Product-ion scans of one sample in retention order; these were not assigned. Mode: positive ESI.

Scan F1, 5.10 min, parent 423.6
MZ: 120.2 136.2 173.5 328.4 363.5 363.5 389.5 391.5 391.5 405.5 405.6 406.6 407.5 423.6 423.6 423.6 423.7
Relative intensity: 9 11 15 8 8 10 13 8 22 9 22 22 18 11 100 63 12

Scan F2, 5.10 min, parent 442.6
MZ: 129.2 331.4 331.4 345.5 349.4 349.5 363.5 363.5 377.5 377.5 381.5 391.5 391.5 395.5 409.5 409.6 410.6 427.5 427.6
Relative intensity: 24 20 34 24 34 34 36 34 19 30 32 29 77 22 64 100 27 35 49

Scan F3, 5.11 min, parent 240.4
MZ: 59.1 70.1 89.1 103.2 133.2 139.2 147.2 173.5 180.3 181.3 208.3 223.4 240.3 240.4 240.4 240.4
Relative intensity: 100 3 2 91 2 1 14 2 1 1 3 14 2 1 2 3

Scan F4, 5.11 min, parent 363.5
MZ: 173.5 213.3 214.3 286.4 287.4 288.4 303.4 331.5 332.4 332.5 345.5 346.5 346.5 363.5 363.6 363.6
Relative intensity: 5 12 7 4 100 14 4 46 5 7 7 5 4 72 40 12

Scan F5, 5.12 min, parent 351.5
MZ: 139.2 231.3 262.3 262.4 276.4 293.4 303.4 304.4 308.5 319.4 321.4 321.5 322.4 322.4 335.5 335.5 336.4 336.5
Relative intensity: 11 16 11 20 50 19 87 18 33 17 24 100 18 23 46 38 23 46

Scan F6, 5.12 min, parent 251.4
MZ: 59.1 93.2 109.2 120.2 121.2 131.2 163.2 173.5 180.3 191.3 206.3 219.3 233.4 251.3 251.4 251.4
Relative intensity: 4 2 2 100 4 2 4 3 87 9 2 4 2 2 10 5

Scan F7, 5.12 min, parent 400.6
MZ: 259.4 287.4 301.4 305.4 319.4 333.4 337.5 347.5 347.5 351.5 365.4 365.5 365.5 383.5 400.6 400.6 400.6
Relative intensity: 28 30 23 41 42 29 45 53 31 29 24 100 50 79 30 23 56

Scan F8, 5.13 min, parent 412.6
MZ: 95.2 103.1 127.2 131.2 149.2 197.2 271.4 331.4 345.4 349.5 359.5 359.5 377.5 377.5 380.5 394.5 395.5 396.5 412.6 412.6 412.6
Relative intensity: 35 76 27 17 29 29 24 31 23 28 27 31 78 27 24 34 69 26 65 100 52

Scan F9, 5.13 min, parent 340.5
MZ: 88.1 95.2 139.2 175.3 181.2 203.3 209.4 235.4 280.4 308.4 322.4 322.5 322.6 340.5 340.5 340.5 340.6 340.6
Relative intensity: 58 10 9 16 6 27 12 10 14 13 12 12 13 19 100 80 12 11

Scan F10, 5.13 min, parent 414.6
MZ: 103.1 173.5 285.4 289.4 293.4 303.4 303.4 317.4 318.6 321.4 331.4 335.4 349.4 353.5 363.5 363.5 367.5 381.5 381.5 399.5
Relative intensity: 100 27 16 12 25 28 27 25 26 42 12 52 30 40 52 49 40 83 58 59

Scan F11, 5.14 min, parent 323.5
MZ: 79.0 84.1 87.1 124.2 134.2 165.2 180.3 182.2 184.3 232.3 246.4 264.4 265.4 274.4 275.4 292.4 293.4 306.4 306.5 307.4
Relative intensity: 30 44 85 100 21 72 28 58 21 24 25 24 23 25 23 52 48 58 25 30

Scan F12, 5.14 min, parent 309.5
MZ: 59.1 102.2 120.2 121.2 162.2 173.5 217.3 232.3 249.4 277.4 277.4 291.4 292.4 309.5 309.5 309.5
Relative intensity: 7 24 100 4 52 5 6 4 10 11 13 4 7 30 42 8

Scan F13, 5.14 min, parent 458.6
MZ: 173.5 355.4 359.5 363.5 373.5 377.5 387.5 391.5 395.5 405.5 405.6 409.5 423.5 423.6 424.5 441.6 458.6 458.6 458.7 458.7
Relative intensity: 34 12 31 35 19 41 23 40 31 60 47 27 100 63 23 51 27 76 16 15

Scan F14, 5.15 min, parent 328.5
MZ: 59.1 87.1 89.1 99.1 103.1 117.2 118.2 133.2 161.2 177.3 229.4 254.4 311.5 328.5 328.5 328.5 328.5 328.5
Relative intensity: 21 4 25 2 2 100 3 14 8 6 3 4 24 17 3 4 5 7

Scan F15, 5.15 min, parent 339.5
MZ: 88.1 139.2 201.3 203.3 262.4 266.4 279.4 280.4 280.4 290.4 307.4 308.4 308.4 321.5 322.4 339.5 339.5 339.6
Relative intensity: 31 10 11 13 18 21 16 13 13 13 24 6 24 21 31 77 100 16

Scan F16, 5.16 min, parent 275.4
MZ: 84.1 85.1 86.2 87.2 91.1 130.2 131.2 135.2 146.3 147.3 181.3 185.3 199.3 209.3 213.3 241.3 259.4
Relative intensity: 38 16 100 64 5 9 5 3 61 78 4 7 8 4 12 6 22

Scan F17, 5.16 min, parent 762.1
MZ: 138.2 142.2 144.2 168.2 173.5 173.5 186.3 187.3 213.3 253.4 268.5 270.8 275.4 290.5 301.4 330.5 338.6 433.7 499.2 576.9 679.9 762.1
Relative intensity: 21 58 26 20 100 36 14 90 14 22 14 15 35 35 22 59 13 15 12 20 13 99

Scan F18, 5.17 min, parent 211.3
MZ: 55.1 83.1 91.1 95.1 105.2 109.2 111.2 115.1 119.2 123.2 123.2 129.1 133.2 147.2 151.2 165.3 175.2 193.3 211.3 211.4
Relative intensity: 15 20 22 24 22 17 26 4 20 3 16 7 16 39 30 100 13 63 25 14

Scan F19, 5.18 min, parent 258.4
MZ: 69.1 69.1 97.1 99.1 107.2 142.2 146.9 153.2 169.3 177.3 181.3 184.2 198.3 223.3 241.3 258.4 258.4 258.4 258.4 258.4
Relative intensity: 5 10 5 16 18 11 4 22 11 11 11 20 26 18 21 21 39 100 15 67

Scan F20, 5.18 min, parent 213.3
MZ: 55.1 85.0 93.2 94.2 95.2 97.1 107.2 107.2 109.2 119.2 120.2 123.2 135.2 144.1 149.2 153.2 153.2 177.3 195.3 196.3 213.3
Relative intensity: 3 8 25 23 19 3 37 42 100 29 32 2 24 3 15 87 33 24 15 21 88

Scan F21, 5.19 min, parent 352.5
MZ: 124.2 274.4 292.4 292.4 303.4 311.4 320.4 321.4 321.5 334.5 335.5 335.5 352.5 352.5 352.6 352.6
Relative intensity: 5 4 4 6 5 5 6 6 13 5 7 5 13 30 100 14

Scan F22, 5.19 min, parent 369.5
MZ: 275.4 289.4 292.4 307.4 307.5 320.4 334.5 335.4 335.5 337.5 338.5 351.5 352.5 353.5 369.5 369.6
Relative intensity: 18 19 27 23 25 26 23 39 26 22 23 18 44 32 48 100

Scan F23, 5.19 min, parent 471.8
MZ: 87.1 89.1 99.1 111.2 114.2 133.2 173.5 209.4 227.4 228.4 245.4 322.6 340.6 341.6 358.6 419.5 437.6 453.8 454.8 455.7 471.7 471.8
Relative intensity: 4 9 4 4 8 7 6 5 6 9 6 3 4 5 11 2 4 6 2 26 3 100

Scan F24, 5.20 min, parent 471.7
MZ: 89.1 111.2 114.2 133.2 173.5 209.4 227.4 228.4 245.4 340.6 341.6 358.6 419.5 419.5 437.5 437.6 453.8 455.6 455.7 471.7 471.7 471.8
Relative intensity: 8 5 8 5 4 5 6 10 8 5 7 14 3 7 7 12 6 5 22 4 5 100

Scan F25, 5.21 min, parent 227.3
MZ: 55.1 79.1 93.2 95.1 107.2 121.2 125.2 135.2 139.2 149.2 149.2 153.2 167.2 177.2 181.3 195.3 199.3 227.3 227.4
Relative intensity: 1 2 3 2 92 2 2 2 6 3 2 33 100 1 2 2 3 5 4

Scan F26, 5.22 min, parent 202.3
MZ: 115.2 117.2 142.2 143.2 144.2 145.2 156.2 156.3 158.3 160.2 170.2 174.3 184.3 202.3 202.3 202.4 202.4
Relative intensity: 2 2 5 10 2 8 7 1 2 100 11 3 3 24 5 13 3

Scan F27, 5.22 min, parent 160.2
MZ: 50.5 61.8 63.2 76.3 91.8 100.2 117.2 117.9 119.2 132.2 144.2 145.2 146.8 146.8 146.9 146.9 160.2 160.3 160.3
Relative intensity: 6 5 6 5 7 8 15 6 12 6 14 27 8 10 8 6 100 7 13

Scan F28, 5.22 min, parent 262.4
MZ: 69.1 86.2 131.2 148.2 149.2 153.2 167.2 173.3 174.2 199.3 202.3 216.3 217.3 220.3 227.3 234.4 262.4 262.4
Relative intensity: 14 13 1 3 15 3 5 5 5 6 18 4 43 23 2 16 100 3

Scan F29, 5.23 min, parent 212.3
MZ: 85.0 92.1 93.1 93.2 94.2 95.1 95.2 107.2 107.2 109.2 119.2 120.2 153.2 153.2 155.2 177.3 182.2 196.2 196.3
Relative intensity: 2 7 5 4 70 7 52 7 5 8 91 100 18 3 3 3 1 1 65

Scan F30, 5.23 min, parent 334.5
MZ: 130.2 182.3 190.3 275.4 288.5 293.4 303.4 303.4 316.5 317.4 317.5 334.5 334.5 334.5 334.5 334.6
Relative intensity: 3 2 2 2 2 2 2 4 11 2 2 5 2 14 100 6

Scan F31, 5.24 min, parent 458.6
MZ: 331.4 345.4 359.5 363.5 373.5 377.5 391.5 395.5 405.5 405.6 409.5 423.5 423.6 424.6 441.6 441.6 458.6 458.6 458.7
Relative intensity: 12 26 24 29 13 40 32 26 52 38 27 100 55 24 42 27 25 48 31

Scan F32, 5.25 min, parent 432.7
MZ: 87.1 89.1 90.2 130.2 131.2 133.2 134.2 173.5 175.3 177.3 178.3 221.4 239.4 283.5 327.5 371.6 415.7 416.7 432.7
Relative intensity: 6 100 3 2 3 78 3 1 2 24 2 5 1 3 4 5 67 11 7

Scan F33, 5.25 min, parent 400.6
MZ: 173.5 287.4 305.4 319.4 319.4 333.4 337.5 347.5 347.5 351.5 364.6 365.4 365.5 365.5 382.7 383.5 384.5 400.6 400.6 400.7
Relative intensity: 30 27 35 14 36 26 35 34 23 22 25 17 98 33 100 53 21 29 50 99

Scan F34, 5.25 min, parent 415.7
MZ: 89.1 103.1 133.2 177.3 317.4 321.4 331.4 335.4 349.4 353.5 363.5 363.5 367.5 381.5 381.5 399.5 415.6 415.6 415.7 415.7
Relative intensity: 100 7 67 22 8 10 6 16 9 11 12 16 11 30 20 17 15 10 12 6

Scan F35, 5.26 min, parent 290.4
MZ: 101.2 109.2 111.2 121.2 123.2 127.2 139.2 157.3 167.3 169.3 185.3 227.4 273.4 290.4 290.5 290.5
Relative intensity: 16 18 14 10 7 25 16 5 14 100 10 26 9 12 25 7

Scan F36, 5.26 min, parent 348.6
MZ: 101.2 109.2 124.2 169.3 173.5 289.4 316.5 317.4 317.5 331.5 331.5 348.5 348.5 348.5 348.6 348.6
Relative intensity: 1 2 6 4 2 1 4 3 2 1 1 4 3 9 100 2

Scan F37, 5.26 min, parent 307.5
MZ: 136.2 220.3 229.4 233.4 247.4 247.4 248.4 275.4 276.4 276.4 289.4 289.4 290.4 307.4 307.5 307.5
Relative intensity: 7 7 11 7 10 9 22 100 9 6 8 21 6 16 96 12

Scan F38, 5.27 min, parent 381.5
MZ: 173.5 215.3 304.4 321.5 322.4 332.4 336.5 349.4 349.5 350.4 350.5 363.5 364.5 381.5 381.5 381.6 381.6
Relative intensity: 13 12 18 13 14 17 13 18 34 6 13 32 37 17 89 100 16

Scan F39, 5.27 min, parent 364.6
MZ: 125.2 129.2 164.2 173.5 177.2 203.3 305.5 315.4 323.5 333.4 333.5 347.5 347.5 364.5 364.5 364.6 364.6
Relative intensity: 5 5 3 4 2 5 3 4 3 6 13 4 10 13 27 100 11

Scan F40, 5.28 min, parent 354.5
MZ: 102.2 173.5 217.3 277.3 291.4 294.5 319.4 322.4 323.4 336.5 337.5 337.5 338.5 354.5 354.5 354.6 354.6
Relative intensity: 15 9 8 4 8 16 10 8 12 12 8 10 9 22 100 91 20

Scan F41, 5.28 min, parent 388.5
MZ: 86.2 162.2 199.4 247.3 275.4 293.4 307.4 321.4 335.4 339.4 353.4 353.5 353.5 371.5 388.6 388.6 388.6
Relative intensity: 45 25 22 17 19 24 27 22 28 16 16 45 18 27 52 100 38

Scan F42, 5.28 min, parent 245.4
MZ: 69.1 72.2 81.1 86.2 132.2 167.2 171.2 173.5 173.5 185.3 199.3 204.3 213.3 214.3 245.4 245.4 245.4
Relative intensity: 7 18 2 100 23 4 5 4 5 14 6 9 7 48 88 36 7

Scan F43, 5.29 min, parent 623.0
MZ: 86.2 87.1 89.1 95.1 111.2 113.2 133.2 137.2 155.2 167.2 173.5 173.5 199.3 201.3 212.3 243.4 295.0 543.0 605.8 605.9 606.9 622.8
Relative intensity: 6 16 49 14 41 7 53 14 18 7 32 20 25 12 7 45 7 6 7 100 31 8

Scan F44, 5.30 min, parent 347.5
MZ: 109.2 130.2 169.3 173.5 191.3 218.3 248.4 273.4 289.4 313.4 315.4 316.5 347.5 347.5 347.5 347.6
Relative intensity: 7 5 15 6 4 4 5 15 8 5 8 4 36 100 30 8

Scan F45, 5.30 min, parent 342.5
MZ: 103.1 103.2 117.2 161.2 173.5 203.3 247.3 261.4 267.4 307.4 324.5 325.5 342.5 342.5 342.5 342.5 342.6
Relative intensity: 25 6 100 6 6 5 6 7 6 9 6 8 6 5 12 16 12

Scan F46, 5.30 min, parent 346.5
MZ: 86.2 205.3 251.3 265.4 273.4 279.4 289.4 293.4 311.4 311.5 315.4 329.4 346.5 346.5 346.5 346.6
Relative intensity: 3 3 5 3 7 3 5 3 7 3 4 3 3 20 100 31

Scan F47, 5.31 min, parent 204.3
MZ: 55.1 79.1 81.2 95.2 101.1 105.2 123.2 141.2 151.2 161.3 169.3 176.3 178.9 187.3 189.3 204.3 204.3 204.3 204.4
Relative intensity: 1 5 8 12 1 3 25 8 7 6 7 3 1 19 4 2 2 100 3

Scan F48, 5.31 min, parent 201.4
MZ: 67.1 76.0 79.1 81.2 82.1 95.2 107.2 119.2 123.2 124.2 132.1 137.2 151.2 152.3 165.3 169.3 170.3 188.2 201.4
Relative intensity: 4 1 16 7 4 5 10 4 7 45 2 4 3 21 4 6 33 6 100

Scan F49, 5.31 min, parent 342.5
MZ: 103.1 117.2 163.2 201.3 203.3 219.3 247.3 261.4 268.4 307.4 325.5 342.5 342.5 342.5 342.5 342.6 342.6
Relative intensity: 27 100 11 9 15 9 11 10 10 18 14 13 12 26 21 25 14

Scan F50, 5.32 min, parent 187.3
MZ: 55.1 55.1 67.1 79.1 81.2 88.1 93.2 95.1 95.2 97.2 101.1 105.2 109.2 123.2 127.2 141.2 151.2 169.3 187.3
Relative intensity: 3 2 8 28 43 1 2 2 70 2 1 17 2 100 2 13 19 8 9

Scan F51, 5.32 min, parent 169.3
MZ: 55.1 55.1 67.1 69.1 79.1 81.1 81.2 85.1 95.1 95.2 97.2 105.2 109.2 111.2 123.2 125.2 127.2 128.1 128.2 151.2 169.2 169.3
Relative intensity: 7 5 20 3 28 2 37 2 48 70 7 13 48 9 100 6 5 3 9 20 4 21

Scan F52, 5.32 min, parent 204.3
MZ: 79.1 81.2 95.2 101.1 105.2 123.2 141.2 146.8 146.8 146.9 151.2 161.3 169.3 176.3 181.2 187.3 188.0 189.3 204.3 204.3 204.3 204.4
Relative intensity: 6 13 18 1 5 36 11 1 1 1 10 7 11 3 1 24 1 4 3 3 100 6

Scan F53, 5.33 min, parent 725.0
MZ: 86.5 94.7 119.8 131.6 144.2 152.2 167.5 173.5 211.4 282.4 340.5 661.6 679.9 697.0 698.0 725.0
Relative intensity: 5 4 5 5 5 4 4 51 4 4 10 5 7 22 9 100

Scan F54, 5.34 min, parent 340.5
MZ: 80.1 88.1 95.2 140.2 175.3 202.3 203.3 252.4 280.4 322.5 325.5 340.5 340.5 340.5 340.6 340.6
Relative intensity: 12 75 11 10 23 13 33 22 25 10 32 13 100 80 38 13

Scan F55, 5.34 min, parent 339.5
MZ: 88.1 124.2 175.3 203.3 251.4 265.4 280.4 293.4 307.4 308.4 309.5 322.4 324.5 325.5 339.5 339.5
Relative intensity: 8 2 3 3 29 8 2 2 3 3 6 4 29 2 7 100

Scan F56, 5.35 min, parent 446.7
MZ: 87.1 89.1 103.1 131.2 133.2 147.2 175.3 177.3 191.3 235.4 365.5 383.6 393.5 393.5 411.5 411.6 429.7 430.7 446.6 446.7 446.7
Relative intensity: 28 60 100 11 48 13 11 17 6 10 6 5 6 6 9 7 65 9 9 18 15

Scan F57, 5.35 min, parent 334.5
MZ: 69.1 124.2 173.5 176.3 258.4 271.4 275.4 303.4 303.4 316.5 317.4 317.5 317.5 334.5 334.5 334.5 334.6
Relative intensity: 1 2 2 2 2 2 2 2 5 14 2 2 2 5 14 100 10

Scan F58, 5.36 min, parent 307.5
MZ: 173.5 229.4 247.4 247.4 248.4 257.4 261.4 275.4 275.4 276.4 289.4 290.4 290.4 307.4 307.5 307.5
Relative intensity: 3 13 3 5 3 3 6 4 18 3 76 4 5 7 100 9

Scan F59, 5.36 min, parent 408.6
MZ: 127.2 167.3 305.4 306.4 321.4 349.5 359.5 364.5 364.6 365.6 377.5 390.5 391.5 408.5 408.6 408.6 408.6
Relative intensity: 4 17 82 14 12 8 12 10 100 20 20 10 25 8 34 71 32

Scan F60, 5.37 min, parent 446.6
MZ: 87.1 89.1 103.1 133.2 173.5 319.4 333.4 351.5 365.5 379.5 383.5 393.5 393.5 397.5 411.5 411.6 429.6 429.7 446.6 446.7 446.7
Relative intensity: 34 64 100 58 24 12 21 24 26 23 22 32 23 20 54 25 31 59 53 56 31

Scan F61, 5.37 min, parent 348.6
MZ: 85.1 100.2 102.2 128.2 169.3 188.3 201.3 257.3 289.4 295.4 317.4 317.5 331.5 348.5 348.5 348.6 348.6
Relative intensity: 1 6 23 24 3 100 3 5 3 2 9 3 5 10 23 59 4

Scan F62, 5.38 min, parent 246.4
MZ: 91.1 109.2 109.2 133.2 151.3 154.3 161.3 169.3 172.3 173.5 179.3 205.3 214.3 228.3 232.9 246.4 246.4 246.4 246.4
Relative intensity: 6 7 12 23 11 44 7 7 100 6 12 2 4 16 2 9 67 68 71

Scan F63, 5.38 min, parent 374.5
MZ: 72.2 86.2 102.2 162.2 185.3 213.4 293.4 311.4 321.4 321.5 339.4 339.5 374.5 374.5 374.6 374.6
Relative intensity: 29 42 13 43 44 21 10 12 12 10 15 14 12 12 53 100

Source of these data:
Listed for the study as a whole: Synechococcus, environmental samples
MS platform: Orbitrap ID-X
Method: Orbitrap ID-X, positive mode, MS2
Extract: PPL solid-phase extraction
Data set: DOM Interlab-LCMS 2021 - lab13
